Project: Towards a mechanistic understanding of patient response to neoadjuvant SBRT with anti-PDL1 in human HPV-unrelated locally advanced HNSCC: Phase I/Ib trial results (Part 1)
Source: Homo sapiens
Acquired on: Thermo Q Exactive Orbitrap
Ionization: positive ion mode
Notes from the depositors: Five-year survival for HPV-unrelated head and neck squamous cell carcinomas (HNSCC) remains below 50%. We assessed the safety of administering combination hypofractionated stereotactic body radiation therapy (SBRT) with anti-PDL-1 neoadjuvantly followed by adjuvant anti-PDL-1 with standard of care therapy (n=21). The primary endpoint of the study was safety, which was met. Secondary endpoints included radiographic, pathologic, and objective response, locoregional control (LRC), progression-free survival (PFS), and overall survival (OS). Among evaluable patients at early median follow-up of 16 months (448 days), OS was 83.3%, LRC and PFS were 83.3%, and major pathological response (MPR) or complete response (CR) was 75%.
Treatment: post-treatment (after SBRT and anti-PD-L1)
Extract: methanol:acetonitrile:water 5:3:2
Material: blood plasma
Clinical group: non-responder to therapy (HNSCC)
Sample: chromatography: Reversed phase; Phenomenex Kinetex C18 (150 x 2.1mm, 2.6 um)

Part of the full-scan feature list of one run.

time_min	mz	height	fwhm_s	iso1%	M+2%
3.67	180.090	5.2e4	33	-	-
3.67	225.098	5.0e4	34	-	-
3.67	66.035	4.7e4	27	-	-
3.67	100.027	4.6e4	18	-	-
3.67	128.071	4.6e4	36	-	-
3.67	75.064	4.2e4	4	-	-
3.67	253.216	4.2e4	4	-	-
3.67	283.263	4.1e4	33	-	-
3.67	192.088	3.9e4	20	-	-
3.67	70.030	3.9e4	21	-	-
3.67	147.079	3.8e4	2	-	-
3.67	222.098	3.3e4	29	-	-
3.67	137.095	3.1e4	6	-	-
3.67	231.099	3.0e4	4	-	-
3.67	259.130	2.9e4	4	-	-
3.67	138.055	2.8e4	6	-	-
3.67	611.166	2.6e4	4	-	-
3.67	99.069	2.5e4	8	-	-
3.67	135.055	2.3e4	6	-	-
3.67	158.081	2.2e4	3	-	-
3.67	203.112	2.2e4	6	-	-
3.67	119.047	2.1e4	5	-	-
3.67	151.087	2.1e4	4	-	-
3.68	112.051	2.7e5	32	-	-
3.68	136.062	2.3e5	42	-	-
3.68	82.053	2.1e5	35	-	-
3.68	98.048	2.1e5	35	-	-
3.68	74.048	1.9e5	30	-	-
3.68	86.044	1.8e5	30	-	-
3.68	102.055	1.3e5	35	-	-
3.68	73.040	1.2e5	24	-	-
3.68	181.072	1.1e5	28	-	-
3.68	115.087	1.1e5	36	-	-
3.68	113.035	1.0e5	19	-	-
3.68	82.042	7.3e4	7	-	-
3.68	131.045	6.5e4	5	-	-
3.68	158.092	6.4e4	5	-	-
3.68	170.056	5.6e4	5	-	-
3.68	110.035	4.8e4	28	-	-
3.68	126.079	4.7e4	6	-	-
3.68	186.087	3.8e4	30	-	-
3.68	447.117	3.3e4	17	-	-
3.68	106.050	3.2e4	9	-	-
3.68	299.258	2.3e4	6	-	-
3.68	89.035	2.1e4	4	-	-
3.68	87.056	2.6e5	25	-	-
3.68	70.066	2.1e5	31	-	-
3.68	97.040	1.8e5	25	-	-
3.68	72.082	1.1e5	34	-	-
3.68	123.092	8.6e4	30	-	-
3.68	103.051	5.8e4	5	-	-
3.68	137.058	5.6e4	35	-	-
3.68	130.061	5.1e4	30	-	-
3.68	113.060	4.9e4	3	-	-
3.68	73.077	4.1e4	18	-	-
3.68	83.025	3.7e4	19	-	-
3.68	236.114	2.4e4	6	-	-
3.68	96.081	2.3e4	8	-	-
3.68	208.083	2.2e4	7	-	-
3.68	194.104	2.0e4	4	-	-
3.68	78.011	1.7e4	4	-	-
3.69	123.079	1.9e5	30	-	-
3.69	125.082	1.6e5	36	-	-
3.69	191.093	1.5e5	28	-	-
3.69	188.093	1.5e5	28	-	-
3.69	159.066	1.2e5	28	-	-
3.69	173.082	1.1e5	28	-	-
3.69	137.090	8.1e4	20	-	-
3.69	80.038	7.5e4	20	-	-
3.69	187.098	6.5e4	28	-	-
3.69	162.066	6.2e4	25	-	-
3.69	186.077	5.8e4	5	-	-
3.69	153.085	5.7e4	9	-	-
3.69	100.053	5.6e4	4	-	-
3.69	67.030	5.3e4	9	-	-
3.69	160.087	4.8e4	13	-	-
3.69	215.104	3.8e4	5	-	-
3.69	212.093	3.8e4	4	-	-
3.69	164.095	3.5e4	5	-	-
3.69	112.076	3.5e4	31	-	-
3.69	86.072	3.3e4	4	-	-
3.69	121.051	3.2e4	31	-	-
3.69	94.041	3.2e4	23	-	-
3.69	109.051	3.2e4	22	-	-
3.69	239.104	2.9e4	5	-	-
3.69	169.977	2.6e4	6	-	-
3.69	185.082	2.3e4	4	-	-
3.69	127.062	2.3e4	7	-	-
3.69	281.247	2.2e4	8	-	-
3.69	73.066	2.1e4	4	-	-
3.69	211.119	1.7e4	2	-	-
3.70	164.093	3.1e4	5	-	-
3.70	269.211	1.8e4	5	-	-
3.70	80.949	1.6e5	12	-	-
3.70	702.212	6.4e4	2	69	54
3.70	268.263	2.7e4	8	-	-
3.70	109.102	1.9e4	4	-	-
3.71	82.066	2.0e5	32	-	-
3.71	123.067	1.8e5	30	-	-
3.71	86.061	1.5e5	37	-	-
3.71	88.076	1.3e5	25	-	-
3.71	92.035	1.2e5	5	-	-
3.71	156.040	9.1e4	4	-	-
3.71	162.085	8.5e4	28	-	-
3.71	117.022	7.1e4	4	-	-
3.71	174.077	6.7e4	28	-	-
3.71	126.030	6.6e4	4	-	-
3.71	166.061	6.2e4	28	-	-
3.71	99.019	5.5e4	8	-	-
3.71	82.946	5.1e4	8	-	-
3.71	109.064	4.9e4	20	-	-
3.71	154.134	4.0e4	3	-	-
3.71	89.071	3.8e4	10	-	-
3.71	83.082	3.6e4	3	-	-
3.71	119.082	3.3e4	21	-	-
3.71	129.102	2.9e4	15	-	-
3.71	119.019	2.6e4	6	-	-
3.71	374.098	2.3e4	4	-	-
3.71	173.078	2.3e4	5	-	-
3.71	142.134	2.2e4	5	-	-
3.71	628.193	2.2e4	4	-	-
3.71	106.053	2.1e4	3	-	-
3.71	135.092	1.9e4	2	-	-
3.71	129.122	1.7e4	4	-	-
3.71	205.017	1.7e4	4	-	-
3.71	127.050	1.2e5	28	-	-
3.71	77.043	5.2e4	9	-	-
3.71	169.072	4.3e4	18	-	-
3.71	130.086	4.1e4	40	-	-
3.71	103.087	3.7e4	6	-	-
3.71	116.046	3.4e4	9	-	-
3.71	139.123	2.9e4	4	-	-
3.71	81.054	2.4e4	3	-	-
3.71	169.108	2.4e4	4	-	-
3.71	199.180	1.7e4	3	-	-
3.73	113.060	3.6e4	3	-	-
3.73	161.078	2.0e4	2	-	-
3.73	147.079	2.2e4	2	-	-
3.73	96.081	1.5e4	2	-	-
3.74	338.341	5.3e4	2	-	-
3.75	121.975	2.0e4	3	-	-
3.77	838.509	2.2e4	2	-	-
3.77	742.536	9.8e3	2	-	-
3.77	89.069	2.2e5	4	6	-
3.77	216.923	6.1e4	2	-	-
3.77	132.003	4.5e4	2	-	-
3.77	850.553	3.7e4	2	-	-
3.77	848.537	3.0e4	2	-	-
3.77	797.586	2.0e4	2	-	-
3.78	226.951	1.6e5	2	-	-
3.78	158.964	1.2e5	2	-	-
3.78	725.556	5.2e4	3	-	-
3.78	194.117	2.3e4	1	-	-
3.79	130.159	2.5e5	1	-	-
3.79	103.956	1.5e5	1	-	-
3.79	88.113	1.2e5	2	-	-
3.79	804.550	1.2e5	4	53	-
3.79	227.154	1.0e5	1	-	-
3.79	122.097	1.0e5	1	-	-
3.79	173.067	8.5e4	2	-	-
3.79	105.954	7.4e4	1	-	-
3.79	150.128	7.3e4	1	-	-
3.79	247.166	5.4e4	2	-	-
3.79	75.101	5.3e4	2	-	-
3.79	141.051	5.2e4	1	-	-
3.79	217.104	4.3e4	6	-	-
3.79	136.112	4.2e4	1	-	-
3.79	796.524	4.0e4	2	-	-
3.79	478.292	2.7e5	2	27	-
3.79	224.988	2.7e5	7	-	-
3.79	124.544	2.2e5	3	-	-
3.79	410.761	2.2e5	2	42	-
3.79	354.931	2.1e5	2	20	-
3.79	772.584	1.9e5	5	54	-
3.79	412.777	1.9e5	4	58	-
3.79	182.962	1.8e5	14	-	-
3.79	756.552	1.7e5	5	-	-
3.79	747.572	1.7e5	6	-	-
3.79	102.533	1.6e5	6	-	-
3.79	221.994	1.5e5	7	-	-
3.79	192.062	1.4e5	2	-	-
3.79	391.778	1.3e5	5	42	-
3.79	82.023	1.2e5	4	-	-
3.79	185.023	1.2e5	1	-	-
3.79	123.046	1.2e5	3	-	-
3.79	301.168	1.1e5	5	-	-
3.79	198.010	1.1e5	3	-	-
3.79	115.557	1.1e5	2	-	-
3.79	131.553	8.3e4	1	-	-
3.79	182.033	8.3e4	1	-	-
3.79	518.323	7.6e4	6	-	-
3.79	143.060	6.9e4	1	-	-
3.79	146.117	6.4e4	1	-	-
3.79	113.036	6.2e4	1	-	-
3.79	132.102	6.2e4	1	-	-
3.79	169.046	6.0e4	1	-	-
3.79	82.015	5.9e4	1	-	-
3.79	156.984	5.7e4	1	-	-
3.79	226.216	5.5e4	2	-	-
3.79	240.232	5.1e4	1	-	-
3.79	800.615	5.0e4	2	-	-
3.79	109.042	4.9e4	1	-	-
3.79	770.566	4.7e4	4	-	-
3.79	254.248	3.6e4	1	-	-
3.79	794.567	3.5e4	4	-	-
3.79	730.538	3.4e4	1	-	-
3.80	111.541	1.9e5	5	-	-
3.80	420.282	7.9e4	3	-	-
3.80	480.308	6.3e4	5	-	-
3.80	547.358	4.5e4	1	-	-
3.80	124.956	1.8e5	9	-	-
3.80	203.066	1.4e5	15	-	-
3.80	280.655	1.4e5	6	-	-
3.80	207.501	8.2e4	2	-	-
3.80	156.077	7.7e4	4	-	-
3.80	103.032	7.3e4	12	-	-
3.81	125.000	1.1e5	4	-	-
3.81	720.553	1.1e5	6	-	-
3.81	813.682	1.1e5	5	82	-
3.81	131.023	1.1e5	3	-	-
3.81	757.556	8.5e4	5	-	-
3.81	650.438	7.2e4	7	-	-
3.82	689.558	1.3e5	5	-	-
3.82	191.014	1.1e5	4	-	-
3.82	763.594	1.0e5	5	-	-
3.82	129.524	7.7e4	3	-	-
3.82	141.951	5.2e4	3	-	-
3.82	237.020	2.3e5	9	-	-
3.82	546.354	1.7e5	7	-	-
3.82	352.291	1.5e5	4	-	-
3.82	542.321	1.3e5	7	-	-
3.82	131.021	1.2e5	5	-	-
3.82	811.667	1.2e5	4	-	-
3.82	302.176	1.0e5	7	-	-
3.82	205.017	9.5e4	5	-	-
3.82	150.988	9.4e4	5	-	-
3.82	108.525	9.2e4	5	-	-
3.82	70.013	6.8e4	6	-	-
3.82	108.962	6.7e4	7	-	-
3.82	140.021	6.6e4	9	-	-
3.82	120.085	6.2e4	7	-	-
3.83	110.522	2.4e5	2	-	-
3.83	329.270	1.1e5	5	-	-
3.83	108.523	9.5e4	5	-	-
3.83	785.651	9.4e4	6	67	-
3.83	759.636	7.1e4	5	-	-
3.83	750.592	6.4e4	3	-	-
3.83	342.278	1.5e5	5	-	-
3.83	380.256	1.5e5	7	-	-
3.83	82.638	9.8e4	5	-	-
3.83	83.486	9.5e4	5	-	-
3.83	202.509	7.7e4	9	-	-
3.83	721.555	7.2e4	2	-	-
3.84	169.002	7.0e4	8	-	-
3.84	570.355	6.7e4	4	-	-
3.84	193.006	4.6e4	3	-	-
3.84	109.023	2.3e5	7	-	-
3.84	168.999	2.2e5	14	-	-
3.84	196.017	2.2e5	5	-	-
3.84	130.533	1.3e5	5	-	-
3.84	166.004	1.1e5	14	-	-
3.84	185.056	1.1e5	4	-	-
3.84	352.224	8.7e4	1	-	-
3.84	790.557	7.8e4	7	-	-
3.84	502.292	7.8e4	3	-	-
3.84	239.118	6.3e4	6	-	-
3.84	240.232	4.4e4	2	-	-
3.85	98.513	2.1e5	5	-	-
3.85	94.547	1.9e5	7	-	-
3.85	85.085	1.8e5	9	-	-
3.85	181.014	1.7e5	6	-	-
3.85	184.985	1.5e5	8	-	-
3.85	213.983	1.4e5	5	-	-
3.85	141.983	1.2e5	8	-	-
3.85	207.017	1.0e5	7	-	-
3.85	112.520	6.2e4	7	-	-
3.85	224.011	5.8e4	4	-	-
3.85	169.997	5.0e4	4	-	-
3.85	106.050	4.5e4	4	-	-
3.85	111.522	2.1e5	4	-	-
3.85	125.530	2.0e5	8	-	-
3.85	82.066	1.4e5	14	-	-
3.85	171.076	9.9e4	15	-	-
3.85	91.006	6.3e4	3	-	-
3.85	215.983	5.7e4	4	-	-
3.85	377.045	4.2e4	6	-	-
3.86	80.050	2.2e5	16	-	-
3.86	172.956	1.6e5	7	-	-
3.86	137.037	1.4e5	6	-	-
3.86	196.993	1.4e5	8	-	-
3.86	211.513	1.1e5	5	-	-
3.86	510.355	1.0e5	6	-	-
3.86	132.035	9.3e4	6	-	-
3.86	340.020	9.0e4	13	-	-
3.86	224.992	8.2e4	6	-	-
3.86	193.999	8.1e4	7	-	-
3.86	508.376	8.1e4	6	-	-
3.86	91.505	7.7e4	6	-	-
3.86	379.043	6.9e4	5	-	-
3.86	130.159	6.3e4	2	-	-
3.86	387.035	6.0e4	6	-	-
3.86	182.033	5.4e4	3	-	-
3.86	104.071	5.4e4	2	-	-
3.86	466.009	4.5e4	2	-	-
3.86	281.247	4.3e4	2	-	-
3.87	98.985	2.4e5	24	-	-
3.87	150.996	2.0e5	15	-	-
3.87	90.508	1.7e5	5	-	-
3.87	140.011	1.4e5	14	-	-
3.87	192.022	1.0e5	14	-	-
3.87	113.017	8.8e4	7	-	-
3.87	186.981	8.2e4	3	-	-
3.87	482.324	7.6e4	6	-	-
3.87	152.995	6.9e4	9	-	-
3.87	141.959	6.4e4	7	-	-
3.87	174.953	5.9e4	2	-	-
3.87	88.113	5.6e4	8	-	-
3.87	183.010	5.6e4	4	-	-
3.87	103.039	5.5e4	3	-	-
3.87	185.983	5.2e4	4	-	-
3.87	133.530	5.2e4	3	-	-
3.87	133.993	1.1e5	15	-	-
3.87	158.986	1.1e5	11	-	-
3.87	193.504	7.5e4	8	-	-
3.87	156.984	6.0e4	10	-	-
3.88	115.087	4.7e4	6	-	-
3.88	71.061	3.8e4	5	-	-
3.89	157.988	5.2e4	7	-	-
3.89	371.326	1.1e5	7	-	-
3.89	83.041	9.1e4	8	-	-
3.89	153.033	5.2e4	13	-	-
3.89	338.017	4.7e4	4	-	-
3.89	115.964	3.7e4	1	-	-
3.90	240.180	8.2e4	15	-	-
3.90	150.528	6.7e4	5	-	-
3.90	199.988	5.6e4	10	-	-
3.90	100.113	5.4e4	5	-	-
3.90	157.134	5.0e4	5	-	-
3.90	162.076	4.6e4	2	-	-
3.90	215.128	4.5e4	4	-	-
3.90	194.081	3.9e4	3	-	-
3.90	364.044	3.8e4	3	-	-
3.91	102.067	2.1e5	17	-	-
3.91	291.012	2.0e5	6	-	-
3.91	378.240	1.2e5	4	-	-
3.91	362.049	1.2e5	3	-	-
3.91	182.526	1.2e5	3	-	-
3.91	332.038	1.2e5	3	-	-
3.91	172.523	1.1e5	3	-	-
3.91	192.062	7.9e4	11	-	-
3.91	293.007	7.8e4	10	-	-
3.91	173.078	7.7e4	11	-	-
3.91	339.038	6.5e4	10	-	-
3.91	110.072	5.3e4	5	-	-
3.91	155.994	5.0e4	5	-	-
3.91	127.972	4.6e4	7	-	-
3.91	334.034	4.2e4	3	-	-
3.91	122.097	4.1e4	2	-	-
3.92	82.015	5.4e4	9	-	-
3.92	153.066	4.8e4	8	-	-
3.92	338.341	3.5e4	2	-	-
3.92	321.022	1.6e5	3	-	-
3.92	656.225	1.4e5	16	-	-
3.92	583.207	1.2e5	8	-	-
3.92	494.324	1.0e5	6	-	-
3.92	217.104	8.5e4	11	-	-
3.92	370.023	7.6e4	8	-	-
3.92	194.117	7.4e4	14	-	-
3.92	323.019	6.7e4	12	-	-
3.92	196.024	6.4e4	6	-	-
3.92	161.015	5.9e4	3	-	-
3.92	185.056	4.8e4	2	-	-
3.92	393.002	4.8e4	5	-	-
3.92	376.045	4.3e4	2	-	-
3.92	299.056	4.1e4	3	-	-
3.92	256.263	4.1e4	7	-	-
3.92	692.015	3.7e4	2	-	-
3.93	369.024	1.0e5	8	-	-
3.93	199.029	1.0e5	6	-	-
3.93	109.076	4.2e4	3	-	-
3.93	181.026	4.3e4	3	-	-
3.95	657.226	8.8e4	12	-	-
3.95	518.094	5.4e4	9	-	-
3.95	322.077	4.7e4	7	-	-
3.95	142.967	4.3e4	3	-	-
3.95	133.097	4.1e4	7	-	-
3.95	180.102	3.8e4	2	-	-
3.95	168.102	3.7e4	2	-	-
3.96	199.069	2.1e5	10	-	-
3.96	350.015	8.1e4	11	-	-
3.96	363.996	6.7e4	11	-	-
3.96	224.128	4.9e4	15	-	-
3.96	175.071	4.5e4	5	-	-
3.96	155.081	3.9e4	3	-	-
3.96	167.081	3.5e4	4	-	-
3.96	98.080	3.3e4	3	-	-
3.96	166.991	1.8e5	16	-	-
3.96	124.041	6.4e4	14	-	-
3.96	113.017	5.2e4	3	-	-
3.96	146.060	4.5e4	5	-	-
